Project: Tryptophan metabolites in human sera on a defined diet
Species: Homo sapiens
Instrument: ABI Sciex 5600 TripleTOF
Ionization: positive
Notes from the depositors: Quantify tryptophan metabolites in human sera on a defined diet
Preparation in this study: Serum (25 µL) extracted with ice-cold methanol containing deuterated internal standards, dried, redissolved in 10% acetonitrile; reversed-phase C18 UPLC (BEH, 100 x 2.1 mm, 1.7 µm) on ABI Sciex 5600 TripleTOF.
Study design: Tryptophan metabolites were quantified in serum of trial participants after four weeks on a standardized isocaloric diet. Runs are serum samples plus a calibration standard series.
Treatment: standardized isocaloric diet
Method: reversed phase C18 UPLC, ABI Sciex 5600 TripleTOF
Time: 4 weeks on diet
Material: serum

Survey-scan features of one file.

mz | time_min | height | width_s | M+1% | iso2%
87.087 | 2.88 | 2.5e3 | 7 | - | -
204.029 | 2.88 | 8.7e2 | 7 | - | -
188.089 | 3.03 | 1.2e5 | 7 | - | -
205.118 | 3.03 | 6.7e4 | 7 | - | -
189.093 | 3.03 | 3.0e4 | 7 | - | -
146.073 | 3.03 | 8.6e3 | 7 | - | -
144.094 | 3.03 | 3.8e3 | 7 | - | -
217.128 | 3.11 | 1.8e3 | 9 | - | -
220.140 | 3.11 | 1.5e3 | 7 | - | -
281.145 | 3.18 | 3.0e3 | 12 | - | -
176.091 | 3.22 | 4.7e3 | 14 | - | -
185.099 | 3.22 | 1.2e3 | 25 | - | -
246.196 | 3.26 | 3.2e3 | 21 | - | -
155.085 | 3.26 | 1.1e3 | 11 | - | -
137.072 | 3.26 | 9.7e2 | 12 | - | -
185.147 | 3.38 | 4.4e3 | 7 | - | -
79.026 | 3.38 | 1.1e3 | 30 | - | -
352.353 | 3.41 | 2.5e3 | 9 | 30 | -
472.742 | 3.64 | 1.1e3 | 9 | - | -
166.103 | 3.72 | 1.4e3 | 7 | - | -
261.159 | 3.72 | 1.0e3 | 18 | - | -
186.077 | 3.72 | 8.3e2 | 28 | - | -
199.117 | 3.84 | 2.0e3 | 12 | - | -
239.115 | 3.84 | 1.0e3 | 9 | - | -
181.104 | 3.84 | 9.4e2 | 9 | - | -
114.101 | 3.84 | 8.5e2 | 9 | - | -
213.135 | 3.87 | 1.4e3 | 9 | - | -
352.352 | 3.87 | 1.2e3 | 30 | - | -
169.102 | 4.10 | 3.4e3 | 11 | 17 | -
227.113 | 4.10 | 3.2e3 | 7 | - | -
123.091 | 4.10 | 2.2e3 | 9 | 16 | -
187.115 | 4.10 | 1.3e3 | 11 | - | -
258.046 | 4.10 | 1.0e3 | 7 | - | -
173.097 | 4.14 | 1.5e3 | 7 | - | -
213.095 | 4.14 | 1.2e3 | 12 | - | -
195.083 | 4.14 | 9.0e2 | 9 | - | -
156.116 | 4.33 | 3.5e3 | 9 | - | -
196.114 | 4.33 | 2.5e3 | 9 | - | -
173.097 | 4.33 | 8.2e2 | 14 | - | -
182.134 | 4.53 | 3.1e3 | 9 | - | -
142.136 | 4.53 | 1.9e3 | 9 | - | -
125.108 | 4.53 | 1.7e3 | 12 | - | -
160.149 | 4.53 | 1.7e3 | 9 | - | -
112.965 | 4.53 | 1.6e3 | 39 | - | -
180.117 | 4.56 | 1.5e3 | 9 | - | -
95.093 | 4.56 | 8.7e2 | 9 | - | -
158.133 | 4.56 | 8.3e2 | 9 | - | -
153.106 | 4.68 | 1.5e3 | 7 | - | -
213.133 | 4.68 | 1.2e3 | 9 | - | -
195.122 | 4.68 | 1.1e3 | 14 | - | -
177.109 | 4.68 | 9.1e2 | 7 | - | -
105.042 | 4.79 | 6.4e3 | 7 | - | -
217.129 | 4.79 | 5.0e3 | 7 | - | -
180.083 | 4.79 | 2.7e3 | 7 | - | -
202.067 | 4.79 | 2.0e3 | 7 | 16 | -
245.162 | 4.87 | 8.8e2 | 14 | - | -
130.061 | 4.91 | 3.0e3 | 9 | - | -
96.968 | 4.91 | 2.4e3 | 37 | - | -
158.976 | 4.91 | 2.3e3 | 37 | - | -
352.351 | 4.91 | 1.2e3 | 11 | - | -
124.975 | 4.91 | 8.6e2 | 16 | - | -
209.100 | 4.99 | 3.0e3 | 7 | - | -
169.103 | 4.99 | 1.6e3 | 11 | - | -
123.091 | 4.99 | 9.7e2 | 9 | - | -
151.089 | 4.99 | 9.0e2 | 9 | - | -
187.114 | 5.10 | 3.1e3 | 7 | - | -
227.113 | 5.10 | 2.5e3 | 7 | - | -
120.091 | 5.14 | 2.4e3 | 7 | - | -
195.101 | 5.18 | 7.5e3 | 9 | 17 | -
183.121 | 5.29 | 1.3e3 | 9 | - | -
225.135 | 5.29 | 8.3e2 | 9 | - | -
231.147 | 5.41 | 6.3e3 | 18 | - | -
123.091 | 5.41 | 3.2e3 | 14 | 11 | -
169.102 | 5.41 | 2.7e3 | 7 | - | -
95.093 | 5.41 | 1.6e3 | 9 | - | -
141.104 | 5.41 | 1.6e3 | 9 | - | -
289.194 | 5.41 | 1.5e3 | 12 | - | -
258.046 | 5.41 | 1.5e3 | 11 | - | -
151.089 | 5.41 | 1.4e3 | 9 | - | -
130.978 | 5.45 | 2.0e3 | 28 | - | -
170.134 | 5.56 | 4.0e4 | 7 | 15 | -
210.131 | 5.56 | 2.0e4 | 7 | - | -
227.151 | 5.56 | 1.8e4 | 14 | - | -
285.162 | 5.56 | 1.3e4 | 16 | 17 | -
152.121 | 5.56 | 7.7e3 | 7 | - | -
153.106 | 5.56 | 5.8e3 | 7 | - | -
245.164 | 5.56 | 5.3e3 | 11 | - | -
125.107 | 5.56 | 3.3e3 | 7 | - | -
316.095 | 5.56 | 3.1e3 | 16 | 21 | -
123.091 | 5.56 | 1.1e3 | 9 | - | -
188.147 | 5.60 | 5.2e3 | 7 | - | -
135.092 | 5.60 | 3.2e3 | 7 | - | -
287.076 | 5.60 | 2.3e3 | 7 | - | -
107.094 | 5.60 | 1.7e3 | 7 | - | -
271.144 | 5.75 | 1.2e3 | 12 | - | -
231.147 | 5.75 | 8.8e2 | 14 | - | -
117.944 | 5.79 | 9.2e2 | 71 | 9 | -
124.976 | 5.79 | 8.4e2 | 18 | - | -
333.226 | 5.87 | 1.2e3 | 14 | - | -
183.120 | 5.87 | 9.2e2 | 12 | - | -
151.089 | 5.87 | 8.7e2 | 11 | - | -
289.183 | 6.02 | 9.4e2 | 21 | - | -
172.150 | 6.06 | 2.9e4 | 9 | 12 | -
194.135 | 6.06 | 2.7e4 | 9 | 12 | 3
155.121 | 6.06 | 2.3e4 | 9 | 11 | -
109.110 | 6.06 | 1.3e4 | 9 | 9 | -
212.148 | 6.06 | 3.4e3 | 9 | 10 | -
271.080 | 6.06 | 1.4e3 | 9 | - | -
67.059 | 6.06 | 1.3e3 | 14 | - | -
137.109 | 6.06 | 1.2e3 | 9 | - | -
119.096 | 6.06 | 1.2e3 | 9 | - | -
255.149 | 6.10 | 1.3e3 | 12 | - | -
197.138 | 6.10 | 1.1e3 | 12 | - | -
179.124 | 6.10 | 1.1e3 | 14 | - | -
215.147 | 6.10 | 8.5e2 | 12 | - | -
352.353 | 6.10 | 8.4e2 | 18 | - | -
201.133 | 6.17 | 5.6e3 | 12 | 22 | -
241.130 | 6.17 | 4.4e3 | 11 | 26 | -
272.065 | 6.17 | 1.0e3 | 14 | - | -
303.212 | 6.21 | 8.7e2 | 18 | - | -
286.232 | 6.25 | 3.1e3 | 9 | - | -
287.236 | 6.25 | 1.1e3 | 7 | - | -
201.133 | 6.33 | 1.8e3 | 9 | - | -
197.137 | 6.44 | 2.3e3 | 16 | - | -
241.131 | 6.52 | 3.7e3 | 9 | - | -
201.133 | 6.56 | 1.6e3 | 7 | - | -
285.162 | 6.60 | 8.7e2 | 23 | - | -
239.117 | 6.71 | 2.8e3 | 14 | - | -
240.121 | 6.71 | 1.2e3 | 9 | - | -
299.179 | 6.75 | 3.5e3 | 7 | 18 | -
259.182 | 6.75 | 2.1e3 | 9 | - | -
173.097 | 6.75 | 9.1e2 | 9 | - | -
223.117 | 6.79 | 3.0e3 | 14 | - | -
153.038 | 6.79 | 1.8e3 | 14 | - | -
183.120 | 6.79 | 1.6e3 | 14 | - | -
184.152 | 6.86 | 2.1e3 | 11 | - | -
180.113 | 7.21 | 1.5e3 | 7 | - | -
176.088 | 7.25 | 2.4e3 | 9 | - | -
130.076 | 7.25 | 2.1e3 | 9 | - | -
301.151 | 7.25 | 1.1e3 | 9 | - | -
185.133 | 7.32 | 8.9e2 | 14 | - | -
311.180 | 7.36 | 2.3e3 | 9 | - | -
271.183 | 7.36 | 2.2e3 | 12 | 24 | -
253.171 | 7.36 | 1.4e3 | 9 | 28 | -
171.118 | 7.40 | 9.8e3 | 7 | - | -
211.115 | 7.40 | 8.6e3 | 7 | - | -
125.107 | 7.40 | 8.1e3 | 7 | - | -
283.081 | 7.40 | 4.5e3 | 11 | 24 | -
195.119 | 7.40 | 3.7e3 | 9 | 12 | -
97.108 | 7.40 | 2.6e3 | 7 | - | -
109.110 | 7.40 | 1.8e3 | 9 | - | -
155.121 | 7.40 | 1.2e3 | 9 | - | -
153.105 | 7.40 | 1.1e3 | 7 | - | -
107.094 | 7.40 | 1.1e3 | 12 | - | -
273.198 | 7.44 | 4.7e3 | 9 | - | -
169.102 | 7.44 | 2.7e3 | 7 | - | -
314.200 | 7.44 | 2.5e3 | 9 | - | -
157.100 | 7.44 | 1.6e3 | 7 | - | -
123.090 | 7.44 | 1.0e3 | 9 | - | -
135.092 | 7.44 | 9.1e2 | 7 | - | -
255.183 | 7.44 | 8.0e2 | 14 | - | -
255.147 | 7.52 | 2.4e4 | 14 | 18 | -
215.150 | 7.52 | 1.8e4 | 16 | 17 | 2
233.163 | 7.52 | 5.5e3 | 9 | - | -
129.066 | 7.52 | 3.1e3 | 11 | - | -
197.136 | 7.52 | 1.5e3 | 11 | - | -
101.068 | 7.52 | 1.2e3 | 14 | - | -
271.119 | 7.52 | 1.1e3 | 9 | - | -
111.053 | 7.52 | 1.0e3 | 9 | - | -
310.235 | 7.55 | 2.8e3 | 9 | - | -
208.152 | 7.59 | 5.4e3 | 14 | 13 | -
300.177 | 7.59 | 1.0e3 | 14 | - | -
186.167 | 7.63 | 6.2e3 | 9 | 12 | -
169.138 | 7.63 | 3.2e3 | 9 | - | -
301.151 | 7.63 | 2.2e3 | 9 | - | -
273.198 | 7.67 | 5.6e4 | 7 | - | -
255.186 | 7.67 | 2.9e4 | 11 | 17 | -
317.224 | 7.67 | 1.8e4 | 7 | - | -
344.130 | 7.67 | 7.5e3 | 9 | 18 | -
169.102 | 7.67 | 3.0e3 | 9 | - | -
152.030 | 7.67 | 2.4e3 | 7 | - | -
195.119 | 7.67 | 1.4e3 | 9 | - | -
123.091 | 7.67 | 1.4e3 | 9 | - | -
109.110 | 7.67 | 9.8e2 | 9 | - | -
211.154 | 7.67 | 8.8e2 | 16 | - | -
151.090 | 7.67 | 8.1e2 | 12 | - | -
299.179 | 7.82 | 3.1e3 | 9 | - | -
259.182 | 7.82 | 2.1e3 | 7 | - | -
311.181 | 7.86 | 1.0e3 | 9 | - | -
271.183 | 7.86 | 8.6e2 | 11 | - | -
109.110 | 8.05 | 1.4e3 | 9 | - | -
405.293 | 8.05 | 1.2e3 | 16 | 22 | -
112.965 | 8.09 | 1.2e3 | 51 | - | -
267.149 | 8.13 | 1.2e3 | 21 | - | -
172.150 | 8.13 | 1.0e3 | 12 | - | -
227.151 | 8.13 | 8.2e2 | 21 | 26 | -
198.168 | 8.17 | 4.7e4 | 7 | - | -
238.166 | 8.17 | 1.9e4 | 7 | - | -
216.181 | 8.17 | 9.2e3 | 7 | - | -
153.142 | 8.17 | 1.5e3 | 7 | - | -
135.129 | 8.17 | 1.2e3 | 7 | - | -
283.183 | 8.17 | 1.1e3 | 16 | - | -
237.134 | 8.24 | 2.0e3 | 7 | - | -
124.122 | 8.24 | 1.7e3 | 7 | - | -
197.137 | 8.24 | 1.6e3 | 9 | - | -
327.214 | 8.28 | 1.7e3 | 16 | - | -
269.203 | 8.28 | 1.4e3 | 14 | - | -
139.124 | 8.36 | 3.6e3 | 7 | - | -
278.203 | 8.36 | 1.6e3 | 7 | - | -
121.111 | 8.36 | 8.7e2 | 9 | - | -
333.182 | 8.44 | 2.9e3 | 9 | 29 | -
325.284 | 8.47 | 2.0e3 | 14 | 26 | -
365.282 | 8.47 | 1.3e3 | 14 | - | -
341.131 | 8.55 | 1.5e3 | 9 | - | -
299.172 | 8.55 | 1.4e3 | 14 | - | -
331.242 | 8.63 | 1.8e3 | 18 | - | -
355.300 | 8.63 | 9.3e2 | 7 | - | -
229.167 | 8.66 | 8.4e4 | 7 | 18 | 2
269.165 | 8.66 | 4.8e4 | 7 | 15 | -
313.195 | 8.74 | 1.4e3 | 9 | - | -
185.135 | 8.74 | 1.2e3 | 7 | - | -
225.132 | 8.74 | 9.0e2 | 16 | - | -
273.199 | 8.74 | 9.0e2 | 18 | - | -
139.124 | 8.74 | 8.4e2 | 7 | - | -
229.167 | 8.82 | 1.0e5 | 7 | 19 | 2
269.164 | 8.82 | 8.4e4 | 7 | 17 | -
171.118 | 8.82 | 8.6e3 | 7 | - | -
300.099 | 8.82 | 8.2e3 | 9 | 19 | -
247.180 | 8.82 | 7.2e3 | 7 | - | -
125.107 | 8.82 | 4.6e3 | 7 | - | -
285.136 | 8.82 | 2.2e3 | 9 | - | -
97.109 | 8.82 | 1.4e3 | 7 | - | -
211.154 | 8.82 | 1.3e3 | 7 | - | -
341.130 | 8.82 | 1.0e3 | 14 | - | -
292.221 | 8.89 | 2.5e3 | 7 | 28 | -
252.223 | 8.89 | 1.0e3 | 9 | - | -
200.185 | 9.05 | 1.8e4 | 9 | 13 | -
222.169 | 9.05 | 1.6e4 | 9 | 15 | -
183.156 | 9.05 | 7.7e3 | 9 | 12 | 1
165.143 | 9.05 | 2.0e3 | 12 | 18 | -
240.182 | 9.05 | 1.5e3 | 14 | - | -
147.130 | 9.05 | 1.2e3 | 12 | 20 | -
139.124 | 9.05 | 8.4e2 | 14 | - | -
130.978 | 9.09 | 1.1e3 | 74 | - | -
253.168 | 9.09 | 9.0e2 | 18 | - | -
119.095 | 9.20 | 9.0e2 | 11 | - | -
339.302 | 9.28 | 1.1e3 | 9 | - | -
194.174 | 9.32 | 4.2e3 | 7 | - | -
149.146 | 9.32 | 1.0e3 | 9 | - | -
212.186 | 9.35 | 3.0e4 | 7 | - | -
252.184 | 9.35 | 1.5e4 | 7 | - | -
230.199 | 9.35 | 9.4e3 | 9 | - | -
295.184 | 9.35 | 1.5e3 | 14 | 20 | -
223.117 | 9.43 | 5.4e3 | 7 | - | -
201.132 | 9.43 | 2.0e3 | 7 | - | -
301.234 | 9.58 | 2.2e3 | 9 | - | -
292.220 | 9.58 | 1.4e3 | 14 | - | -
283.182 | 9.66 | 2.9e4 | 7 | - | -
243.185 | 9.66 | 2.3e4 | 7 | 20 | -
261.197 | 9.66 | 1.2e4 | 11 | - | -
157.100 | 9.66 | 3.7e3 | 7 | - | -
314.117 | 9.66 | 2.9e3 | 11 | - | -
225.171 | 9.66 | 1.4e3 | 9 | - | -
355.149 | 9.66 | 9.1e2 | 7 | - | -
111.090 | 9.66 | 8.3e2 | 9 | - | -
96.968 | 9.70 | 1.7e3 | 46 | - | -
315.168 | 9.70 | 8.8e2 | 9 | - | -
327.214 | 9.74 | 1.7e4 | 16 | 20 | -
287.217 | 9.74 | 1.3e4 | 21 | 22 | -
229.168 | 9.74 | 2.0e3 | 18 | 14 | -
350.293 | 9.74 | 1.3e3 | 18 | - | -
325.285 | 9.74 | 1.2e3 | 11 | - | -
358.146 | 9.74 | 1.1e3 | 11 | - | -
243.184 | 9.89 | 1.4e4 | 7 | 20 | -
283.183 | 9.89 | 1.1e4 | 14 | 21 | -
261.198 | 9.89 | 1.1e3 | 18 | - | -
225.133 | 9.97 | 5.3e3 | 7 | 13 | -
185.136 | 9.97 | 2.9e3 | 12 | - | -
125.107 | 9.97 | 1.9e3 | 9 | - | -
172.150 | 10.01 | 1.3e3 | 7 | - | -
155.121 | 10.01 | 1.1e3 | 12 | - | -
315.168 | 10.01 | 9.7e2 | 14 | 11 | -
153.141 | 10.04 | 1.6e3 | 9 | - | -
135.129 | 10.04 | 1.2e3 | 9 | - | -
186.076 | 10.04 | 8.3e2 | 37 | - | -
158.976 | 10.08 | 1.7e3 | 46 | 20 | -
329.230 | 10.08 | 1.6e3 | 12 | - | -
112.965 | 10.08 | 1.2e3 | 46 | - | -
122.107 | 10.08 | 9.0e2 | 37 | 9 | -
393.317 | 10.12 | 1.1e3 | 9 | 26 | -
353.320 | 10.12 | 1.1e3 | 9 | - | -
383.334 | 10.20 | 4.3e3 | 9 | 29 | -
340.211 | 10.20 | 2.1e3 | 14 | - | -
172.150 | 10.20 | 1.1e3 | 9 | - | -
327.215 | 10.31 | 2.1e3 | 12 | - | -
295.184 | 10.31 | 1.8e3 | 16 | 17 | -
315.169 | 10.35 | 1.6e3 | 9 | - | -
255.187 | 10.35 | 1.2e3 | 14 | - | -
237.134 | 10.39 | 1.8e3 | 14 | 22 | -
215.150 | 10.39 | 1.2e3 | 9 | - | -
214.202 | 10.43 | 5.1e4 | 9 | 13 | 1
236.187 | 10.43 | 4.2e4 | 9 | 13 | 1
277.071 | 10.43 | 3.2e4 | 7 | - | -
197.174 | 10.43 | 1.2e4 | 9 | 6 | -
383.334 | 10.43 | 5.5e3 | 9 | - | -
179.160 | 10.43 | 5.1e3 | 9 | 13 | -
254.200 | 10.43 | 3.1e3 | 9 | - | -
161.148 | 10.43 | 2.9e3 | 9 | 13 | -
353.320 | 10.43 | 1.3e3 | 9 | 21 | -
95.093 | 10.43 | 8.3e2 | 9 | - | -
208.190 | 10.47 | 1.4e3 | 11 | - | -
226.204 | 10.50 | 2.5e4 | 7 | 17 | -
266.201 | 10.50 | 1.3e4 | 9 | - | -
244.216 | 10.50 | 8.4e3 | 9 | - | -
315.252 | 10.58 | 4.1e3 | 9 | - | -
369.394 | 10.58 | 1.1e3 | 32 | - | -
341.232 | 10.70 | 1.6e3 | 14 | - | -
427.244 | 10.73 | 8.7e3 | 7 | 21 | -
387.246 | 10.73 | 4.1e3 | 7 | 27 | -
342.303 | 10.73 | 1.5e3 | 9 | 23 | -
370.237 | 10.73 | 1.2e3 | 11 | - | -
297.199 | 10.81 | 1.6e5 | 7 | 33 | 3
257.201 | 10.81 | 1.6e5 | 7 | - | -
275.214 | 10.81 | 1.4e5 | 7 | 23 | -
258.206 | 10.81 | 5.9e4 | 7 | 12 | -
171.118 | 10.81 | 2.2e4 | 9 | - | -
239.189 | 10.81 | 7.2e3 | 14 | - | -
125.107 | 10.81 | 5.0e3 | 9 | - | -
320.279 | 10.81 | 3.7e3 | 7 | - | -
189.131 | 10.81 | 3.5e3 | 7 | - | -
313.174 | 10.81 | 3.5e3 | 7 | 16 | -
221.176 | 10.81 | 1.7e3 | 11 | - | -
97.108 | 10.81 | 1.4e3 | 9 | - | -
328.133 | 10.85 | 5.1e3 | 7 | - | -
319.185 | 10.85 | 1.6e3 | 7 | - | -
353.234 | 10.85 | 1.2e3 | 11 | - | -
331.142 | 10.85 | 1.2e3 | 9 | - | -
369.166 | 10.85 | 9.3e2 | 9 | - | -
316.173 | 10.89 | 1.0e3 | 16 | - | -
181.104 | 10.93 | 3.0e3 | 7 | - | -
246.178 | 11.00 | 5.1e3 | 12 | 14 | -
407.335 | 11.00 | 4.4e3 | 12 | 25 | -
341.232 | 11.00 | 2.9e3 | 12 | 30 | -
367.337 | 11.00 | 2.7e3 | 16 | 27 | -
397.352 | 11.00 | 2.3e3 | 16 | - | -
215.149 | 11.00 | 1.6e3 | 12 | - | -
369.231 | 11.00 | 9.0e2 | 16 | - | -
236.188 | 11.00 | 9.0e2 | 25 | - | -
257.202 | 11.08 | 2.1e4 | 14 | 19 | -
297.200 | 11.08 | 1.8e4 | 14 | 17 | -
324.214 | 11.08 | 5.4e3 | 11 | 20 | -
381.279 | 11.08 | 3.5e3 | 9 | - | -
401.263 | 11.08 | 2.6e3 | 11 | - | -
383.249 | 11.08 | 2.5e3 | 9 | - | -
172.150 | 11.08 | 1.1e3 | 11 | - | -
250.204 | 11.08 | 8.1e2 | 16 | - | -
243.184 | 11.16 | 1.8e3 | 9 | - | -
96.968 | 11.19 | 1.4e3 | 37 | - | -
158.976 | 11.19 | 1.4e3 | 39 | 8 | -
112.965 | 11.19 | 9.4e2 | 34 | - | -
130.978 | 11.19 | 8.8e2 | 34 | - | -
381.279 | 11.31 | 6.5e3 | 14 | - | -
278.202 | 11.35 | 3.1e3 | 14 | - | -
448.355 | 11.35 | 1.9e3 | 12 | - | -
407.335 | 11.35 | 1.7e3 | 16 | 26 | -
229.167 | 11.35 | 1.3e3 | 12 | - | -
397.228 | 11.35 | 1.2e3 | 7 | - | -
389.294 | 11.35 | 1.1e3 | 14 | 11 | -
122.106 | 11.35 | 8.6e2 | 32 | - | -
309.201 | 11.35 | 8.3e2 | 23 | - | -
367.337 | 11.39 | 1.5e3 | 14 | 12 | -
310.272 | 11.39 | 1.1e3 | 9 | - | -
375.304 | 11.42 | 3.9e3 | 7 | - | -
353.319 | 11.42 | 3.2e3 | 9 | - | -
326.271 | 11.42 | 1.2e3 | 9 | - | -
348.254 | 11.42 | 8.9e2 | 14 | - | -
311.180 | 11.50 | 1.6e3 | 9 | - | -
441.260 | 11.54 | 6.3e3 | 11 | 23 | 5
401.263 | 11.54 | 2.1e3 | 16 | 35 | -
485.292 | 11.54 | 2.1e3 | 11 | 24 | -
445.295 | 11.54 | 1.3e3 | 14 | - | -
240.221 | 11.58 | 9.9e3 | 16 | - | -
368.321 | 11.58 | 3.5e3 | 14 | - | -
329.269 | 11.58 | 2.4e3 | 16 | - | -
356.319 | 11.58 | 2.2e3 | 12 | 30 | -
375.305 | 11.62 | 7.7e3 | 9 | 28 | -
353.320 | 11.62 | 3.6e3 | 14 | - | -
158.169 | 11.62 | 2.2e3 | 7 | - | -
469.296 | 11.62 | 1.3e3 | 14 | - | -
451.368 | 11.62 | 1.2e3 | 9 | - | -
429.297 | 11.62 | 1.2e3 | 23 | - | -
68.016 | 11.62 | 1.2e3 | 51 | - | -
399.329 | 11.65 | 8.8e2 | 7 | - | -
421.315 | 11.65 | 8.5e2 | 7 | - | -
228.219 | 11.69 | 1.7e4 | 9 | 13 | -
250.204 | 11.69 | 1.6e4 | 9 | 15 | -
211.190 | 11.69 | 2.4e3 | 9 | 25 | -
193.178 | 11.69 | 1.6e3 | 9 | 15 | -
268.217 | 11.69 | 1.5e3 | 9 | - | -
310.272 | 11.69 | 1.5e3 | 14 | - | -
